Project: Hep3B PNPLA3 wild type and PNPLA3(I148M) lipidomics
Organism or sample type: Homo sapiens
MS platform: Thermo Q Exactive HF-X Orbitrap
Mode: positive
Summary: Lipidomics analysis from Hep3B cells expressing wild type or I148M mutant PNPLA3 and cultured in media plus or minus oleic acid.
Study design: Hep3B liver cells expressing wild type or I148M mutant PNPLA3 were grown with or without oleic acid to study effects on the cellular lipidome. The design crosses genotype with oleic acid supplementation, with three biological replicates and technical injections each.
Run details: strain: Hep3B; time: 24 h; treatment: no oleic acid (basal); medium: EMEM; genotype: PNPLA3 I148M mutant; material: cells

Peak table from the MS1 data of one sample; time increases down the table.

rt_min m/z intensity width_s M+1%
17.44 828.6463 3.0e6 7 53
17.46 818.6624 2.5e6 23 53
17.46 1129.3164 2.2e6 5 95
17.46 1128.3153 2.0e6 5 -
17.46 879.7042 6.2e5 26 -
17.47 668.6178 3.2e6 8 -
17.49 1283.1574 7.2e6 6 87
17.49 673.5740 2.4e6 5 67
17.49 1310.1673 2.4e6 6 101
17.49 1288.1120 1.9e6 6 94
17.49 684.6115 1.6e6 18 -
17.49 848.6880 7.3e5 24 -
17.50 1246.1619 3.1e6 5 80
17.50 826.7127 1.9e6 8 52
17.50 694.6341 1.8e6 8 42
17.50 600.6079 1.6e6 6 56
17.52 640.6013 9.5e5 4 -
17.55 383.3307 7.1e5 5 -
17.56 724.6591 1.4e6 5 -
17.58 810.7174 7.0e5 7 83
17.58 678.6874 6.4e5 4 51
17.59 634.6496 4.6e6 5 42
17.59 656.6316 8.8e5 5 43
17.62 647.5584 1.9e6 6 45
17.62 644.6341 1.8e6 4 52
17.62 642.6030 1.2e6 6 40
17.64 662.6445 2.1e6 4 51
17.64 725.6556 6.9e5 10 57
17.65 854.6607 2.7e6 6 56
17.67 822.6733 3.9e6 32 54
17.67 894.6938 2.8e6 17 62
17.67 816.6494 1.6e6 10 48
17.67 786.6374 1.0e6 6 32
17.68 720.6974 2.5e6 5 55
17.68 856.7262 1.1e6 5 45
17.68 714.6159 1.0e6 5 46
17.71 860.7340 8.2e5 7 72
17.73 608.6339 4.0e6 6 45
17.73 630.6163 8.3e5 6 51
17.73 865.6883 7.9e5 8 56
17.76 638.6464 1.0e6 6 46
17.78 736.6448 1.4e6 10 48
17.79 1030.8047 1.4e6 10 64
17.79 710.6298 1.0e6 7 40
17.81 762.6613 1.1e6 22 -
17.82 1056.8205 1.4e6 9 54
17.87 880.6750 8.4e5 6 65
17.89 688.6001 4.0e6 6 48
17.89 264.2682 2.0e6 4 -
17.89 856.6766 2.0e6 6 66
17.89 656.6282 1.8e6 6 50
17.89 678.6868 1.5e6 6 50
17.89 1202.3345 1.4e6 5 104
17.89 246.1011 1.3e6 288 -
17.89 858.6931 1.2e6 33 48
17.89 696.5918 7.0e5 6 56
17.89 1284.2869 6.5e5 3 -
17.90 1322.2633 6.4e6 4 98
17.90 614.6232 4.2e6 4 44
17.90 1300.2817 4.1e6 4 95
17.90 383.3304 1.5e6 5 -
17.90 836.7321 1.1e6 7 66
17.90 1306.2734 9.6e5 4 95
17.90 854.6575 9.0e5 4 44
17.90 708.6970 6.9e5 5 -
17.91 829.7162 7.3e6 18 53
17.91 822.7178 3.0e6 5 57
17.91 660.6649 1.4e6 4 33
17.91 884.7101 8.0e5 20 -
17.91 1412.9584 6.4e5 6 78
17.93 862.7093 1.9e6 5 45
17.99 735.5689 1.8e6 6 50
18.02 271.1514 1.2e6 163 -
18.02 721.5798 7.2e5 5 33
18.04 838.6913 1.4e6 10 56
18.04 893.7202 8.2e5 8 -
18.05 888.7642 9.8e5 8 84
18.07 852.6447 8.5e5 7 67
18.07 862.7493 7.3e5 14 66
18.08 676.6600 2.2e6 5 49
18.08 689.6427 7.2e5 6 40
18.10 658.6492 1.6e6 5 50
18.10 698.6421 1.6e6 5 55
18.10 234.0970 7.5e5 125 -
18.12 995.9106 1.3e6 7 79
18.13 664.6615 9.9e5 6 -
18.15 1362.9436 2.2e6 10 85
18.16 217.1045 7.0e5 76 -
18.17 652.6599 3.1e6 6 49
18.17 833.5839 1.3e6 6 55
18.17 622.6495 1.3e6 6 43
18.17 854.6995 9.0e5 30 63
18.17 828.6819 7.7e5 25 -
18.19 795.6282 8.3e6 6 63
18.19 839.6638 4.9e6 5 60
18.19 817.6099 4.4e6 6 68
18.19 711.5684 2.3e6 7 53
18.19 880.6757 1.5e6 6 50
18.19 370.3547 1.1e6 16 -
18.19 868.6784 1.0e6 5 -
18.19 671.5760 9.3e5 6 43
18.19 706.6134 8.2e5 6 -
18.19 674.6442 7.4e5 6 43
18.21 1438.9740 1.6e6 9 84
18.21 1371.9321 1.5e6 9 87
18.21 1393.9120 9.9e5 8 81
18.22 864.7074 8.9e5 18 -
18.24 1277.3540 1.0e6 5 110
18.24 1276.3526 8.0e5 5 -
18.25 864.7646 2.6e6 7 65
18.25 838.6916 2.1e6 6 59
18.27 793.6321 6.4e5 8 65
18.29 788.6756 2.2e6 10 54
18.29 838.7486 1.5e6 10 53
18.29 762.6596 1.1e6 6 58
18.29 573.4871 7.9e5 14 -
18.29 681.5938 7.4e5 8 47
18.29 919.7362 6.2e5 11 42
18.30 938.7805 1.6e6 6 67
18.30 940.7941 1.2e6 8 74
18.30 943.7373 7.1e5 7 59
18.32 1397.9479 2.1e6 9 81
18.32 1419.9264 1.3e6 8 85
18.32 914.7808 1.2e6 11 79
18.32 912.7646 1.0e6 6 52
18.32 856.6744 6.5e5 5 36
18.33 664.6604 6.3e6 7 -
18.33 646.6494 5.0e6 7 50
18.33 665.6548 4.5e6 90 -
18.33 1464.9894 2.2e6 11 90
18.33 708.6976 8.8e5 6 -
18.35 696.6499 5.3e6 6 47
18.35 743.6154 3.5e6 10 48
18.35 661.6121 9.8e5 6 46
18.36 712.6444 5.9e6 6 47
18.36 898.7242 4.1e6 25 56
18.36 722.6653 3.4e6 6 55
18.36 423.3829 1.6e6 6 29
18.36 493.4247 1.4e6 7 27
18.36 727.6193 1.3e6 7 52
18.36 759.5918 1.1e6 9 -
18.36 313.2734 1.0e6 6 -
18.36 467.4090 8.0e5 7 -
18.36 521.4562 7.6e5 15 -
18.38 652.6597 2.2e6 6 50
18.39 893.7936 2.1e6 13 54
18.39 577.5185 1.6e6 15 -
18.39 890.7224 9.6e5 14 71
18.39 897.7517 7.2e5 18 -
18.39 1376.9591 6.9e5 10 95
18.39 919.8083 6.2e5 20 51
18.41 866.7792 4.4e6 6 66
18.41 871.7356 2.6e6 6 -
18.42 940.7385 2.2e6 4 71
18.42 549.4873 1.8e6 7 46
18.42 687.5708 1.4e6 7 43
18.42 662.6805 1.4e6 4 46
18.42 917.7393 8.4e5 9 -
18.42 846.7287 6.4e5 13 -
18.44 369.3512 3.6e6 10 -
18.44 840.7633 2.1e6 5 59
18.44 865.7667 1.8e6 12 -
18.44 966.7534 1.6e6 7 82
18.44 1423.9621 1.5e6 10 93
18.44 551.5033 1.1e6 6 37
18.44 1032.8190 7.5e5 9 60
18.44 1445.9413 7.2e5 10 119
18.47 838.7484 1.1e6 12 -
18.47 605.5497 6.9e5 8 47
18.48 1402.9748 1.8e6 9 95
18.48 1058.8350 1.6e6 8 75
18.50 845.6605 1.0e6 8 -
18.51 814.6913 6.9e6 5 -
18.51 840.7071 6.7e6 7 67
18.51 830.6983 1.9e6 27 57
18.51 887.6885 1.8e6 5 74
18.51 865.7098 1.3e6 10 -
18.51 776.7480 1.1e6 5 53
18.51 819.6460 1.1e6 7 47
18.51 670.6335 1.0e6 6 44
18.51 704.6893 7.3e5 5 49
18.53 872.7100 8.0e6 35 -
18.53 804.6824 3.0e6 21 47
18.53 864.7640 2.9e6 12 -
18.53 903.6615 1.9e6 5 60
18.53 869.7210 1.1e6 14 -
18.53 909.7434 1.0e6 5 82
18.54 914.7801 1.6e6 7 75
18.54 1491.0054 1.5e6 16 -
18.56 1428.9894 2.0e6 10 95
18.56 383.3304 1.9e6 5 -
18.56 811.6215 1.4e6 22 54
18.56 888.7641 1.2e6 6 60
18.56 1350.3716 6.9e5 4 126
18.57 1364.9586 2.1e6 12 84
18.57 367.3355 9.2e5 18 32
18.59 795.6468 3.5e6 26 56
18.59 1492.0084 1.3e6 17 -
18.59 658.6467 7.7e5 4 48
18.59 680.7031 7.0e5 4 -
18.59 868.7818 6.7e5 7 -
18.60 769.6310 5.5e6 8 52
18.60 743.6143 2.6e6 6 57
18.60 549.4873 1.8e6 6 37
18.60 785.6061 1.7e6 9 -
18.60 820.7014 9.7e5 9 44
18.60 523.4718 9.0e5 5 -
18.60 840.7628 9.0e5 6 -
18.60 759.5910 8.5e5 6 -
18.60 1430.9961 7.8e5 10 45
18.60 787.6053 6.4e5 30 -
18.63 1395.9281 1.1e6 9 87
18.65 1373.9475 2.4e6 11 74
18.65 802.6940 7.6e5 30 57
18.66 700.6577 7.8e6 4 53
18.66 916.7385 2.8e6 5 77
18.66 890.7793 1.6e6 16 80
18.66 1517.0216 6.6e5 9 114
18.68 846.6953 6.6e6 24 56
18.68 873.7133 4.8e6 35 32
18.68 942.7541 4.7e6 6 69
18.68 722.7128 2.8e6 5 42
18.68 547.4715 1.1e6 19 -
18.68 716.6304 1.1e6 6 -
18.68 1455.0042 1.1e6 11 82
18.68 947.7109 8.0e5 6 58
18.68 880.7940 6.6e5 6 49
18.70 940.7970 8.8e5 11 -
18.70 970.7735 8.5e5 8 -
18.72 1467.0054 5.7e6 11 90
18.72 369.3513 5.1e6 11 28
18.72 1399.9635 5.0e6 10 95
18.72 1421.9409 2.3e6 9 97
18.72 941.8029 1.9e6 15 89
18.73 663.5706 2.0e6 7 59
18.73 707.6064 1.8e6 16 -
18.73 922.7229 1.5e6 17 -
18.73 828.7098 1.2e6 9 -
18.73 277.2160 1.1e6 6 -
18.73 685.5537 9.5e5 7 45
18.75 752.6757 6.8e6 8 55
18.75 871.6781 5.8e6 7 -
18.75 845.6624 4.8e6 6 -
18.75 967.8190 2.9e6 18 72
18.75 726.6599 2.1e6 6 67
18.75 887.6519 2.1e6 6 59
18.75 575.5030 1.4e6 20 -
18.75 861.6363 1.4e6 6 71
18.75 573.4872 1.3e6 13 -
18.75 757.6306 1.2e6 9 55
18.75 295.2265 1.2e6 8 -
18.75 521.4559 8.2e5 10 45
18.75 495.4405 6.4e5 7 -
18.76 452.3943 8.7e5 207 -
18.78 914.6702 7.6e5 10 48
18.79 897.6938 4.0e6 11 50
18.79 1447.9565 2.5e6 10 84
18.79 601.5183 1.2e6 17 45
18.79 916.7938 1.2e6 28 -
18.79 603.5341 1.0e6 8 47
18.81 1493.0206 3.7e6 10 96
18.81 920.8227 1.2e6 9 -
18.81 918.8087 1.1e6 16 -
18.81 776.7486 6.9e5 10 48
18.82 1425.9786 5.3e6 9 89
18.82 921.8242 1.4e6 8 52
18.82 790.7589 1.3e6 5 50
18.82 917.7954 1.1e6 37 -
18.82 800.6874 8.4e5 20 -
18.84 894.8095 3.8e6 7 67
18.84 892.7942 3.5e6 5 61
18.84 577.5186 2.5e6 7 40
18.84 899.7708 1.4e6 6 68
18.84 913.6677 1.2e6 10 -
18.84 919.8104 1.1e6 23 -
18.84 1424.3929 7.8e5 4 107
18.84 878.7795 7.6e5 6 60
18.85 858.6937 2.0e6 7 71
18.85 883.7329 9.8e5 11 38
18.85 873.7521 7.1e5 4 65
18.87 919.7557 6.7e6 11 -
18.87 968.7697 4.3e6 6 85
18.87 866.7792 2.6e6 5 59
18.87 1404.9894 2.5e6 10 76
18.87 868.7937 2.0e6 6 51
18.87 854.7236 1.9e6 19 63
18.87 923.7135 1.6e6 9 61
18.87 551.5028 1.0e6 7 36
18.87 994.7852 8.0e5 11 -
18.88 995.7859 9.6e5 9 65
18.88 682.6143 8.9e5 4 -
18.88 973.7254 7.2e5 4 70
18.90 942.7545 7.2e6 5 75
18.90 947.7103 1.3e6 4 59
18.91 804.7101 5.7e6 17 58
18.91 1451.9935 1.9e6 10 79
18.91 809.6621 1.2e6 15 64
18.91 1473.9716 1.0e6 11 84
18.93 680.6908 8.4e5 6 -
18.94 783.6459 1.6e6 19 48
18.97 1431.0056 3.9e6 10 83
18.97 863.6513 1.5e6 7 47
18.97 943.8124 9.8e5 9 -
18.97 969.8269 9.2e5 25 -
18.98 821.6624 4.5e6 5 61
18.98 847.6764 4.1e6 6 59
18.98 837.6371 1.6e6 4 57
18.98 899.7649 1.5e6 6 66
18.98 898.7598 9.6e5 6 -
19.00 873.6934 4.1e6 4 57
19.00 868.7914 1.8e6 5 64
19.00 890.6720 7.6e5 6 57
19.00 1413.9794 6.2e5 9 -
19.01 1495.0352 2.8e6 7 83
19.01 896.7102 9.7e5 5 -
19.01 924.7696 8.6e5 7 72
19.01 900.7145 7.8e5 5 88
19.03 880.7151 5.2e6 7 76
19.03 1457.0202 2.4e6 10 93
19.03 367.3355 1.4e6 9 28
19.03 1366.9741 1.2e6 11 -
19.03 692.6911 7.5e5 4 -
19.06 813.6363 6.1e6 18 52
19.06 575.5029 5.1e6 15 49
19.06 848.7324 4.3e6 18 64
19.06 808.7387 1.8e6 7 61
19.06 719.6486 1.5e6 123 -
19.06 214.3622 1.2e6 8 -
19.06 297.2420 1.1e6 7 -
19.06 1562.2933 1.0e6 6 64
19.06 762.6015 7.0e5 19 -
19.06 775.6775 6.8e5 5 -
19.07 787.6212 5.9e6 8 54
19.07 369.3512 4.8e6 9 32
19.07 1541.3643 4.5e6 7 111
19.07 822.7157 4.1e6 8 72
19.07 1401.9789 3.6e6 11 -
19.07 1567.3800 3.6e6 8 110
19.07 1546.3177 2.2e6 9 116
19.07 1520.3019 2.0e6 5 111
19.07 1423.9575 1.8e6 11 80
19.07 1489.3349 1.6e6 5 114
19.07 682.6139 1.3e6 7 -
19.07 1495.2926 9.8e5 4 -
19.07 772.9313 8.0e5 6 -
19.07 786.2247 7.8e5 15 -
19.07 904.8320 7.8e5 13 -
19.07 799.2689 7.6e5 13 -
19.07 760.5240 7.6e5 6 -
19.07 1600.3579 7.0e5 11 -
19.09 549.4873 8.4e6 8 37
19.09 467.4088 4.2e6 7 46
19.09 1515.3490 3.5e6 6 114
19.09 854.7230 2.7e6 4 64
19.09 797.7031 1.1e6 4 -
19.09 339.2889 8.9e5 7 -
19.09 279.2315 6.9e5 10 -
19.09 302.7922 6.3e5 18 -
19.10 493.4245 8.2e6 6 34
19.10 994.7844 5.6e6 5 82
19.10 1392.9892 5.2e6 12 82
19.10 523.4722 4.1e6 5 32
19.10 520.5082 3.7e6 5 30
19.10 745.6298 3.4e6 4 60
19.10 724.6808 2.8e6 6 -
19.10 725.6864 2.3e6 7 -
19.10 1572.3339 1.9e6 8 99
19.10 761.6050 1.5e6 5 -
19.10 1367.9773 1.1e6 11 64
19.10 1501.4073 1.1e6 6 -
19.10 1375.9646 9.1e5 11 81
19.10 1499.4104 8.9e5 4 -
19.10 313.2734 8.4e5 8 -
19.10 527.4344 8.4e5 9 -
19.12 906.7540 5.1e6 9 59
19.12 839.6519 3.5e6 19 57
19.12 1402.9815 3.1e6 10 50
19.12 874.7487 2.6e6 19 -
19.12 778.7631 2.3e6 4 62
19.12 1593.3947 2.1e6 9 95
19.12 750.6960 1.8e6 5 48
19.12 1599.3538 1.3e6 8 -
19.12 770.7036 1.3e6 7 -
19.12 451.4142 1.1e6 4 -
19.12 847.6963 8.0e5 4 -
19.12 878.8168 7.3e5 7 -
19.13 830.7239 4.2e6 16 60
19.13 804.7782 4.0e6 5 56
19.13 802.7640 1.1e6 8 48
19.13 1620.4148 1.0e6 12 -
19.13 776.7487 8.5e5 4 -
19.15 945.7723 4.5e6 17 -
19.15 801.6916 8.0e5 7 -
19.18 1427.9937 6.1e6 11 81
19.18 899.7085 3.4e6 6 -
19.18 1449.9709 2.6e6 10 89
19.18 573.4870 2.5e6 16 38
19.18 875.7516 1.5e6 12 -
19.18 520.4438 1.3e6 15 -
19.18 518.4926 1.0e6 4 -
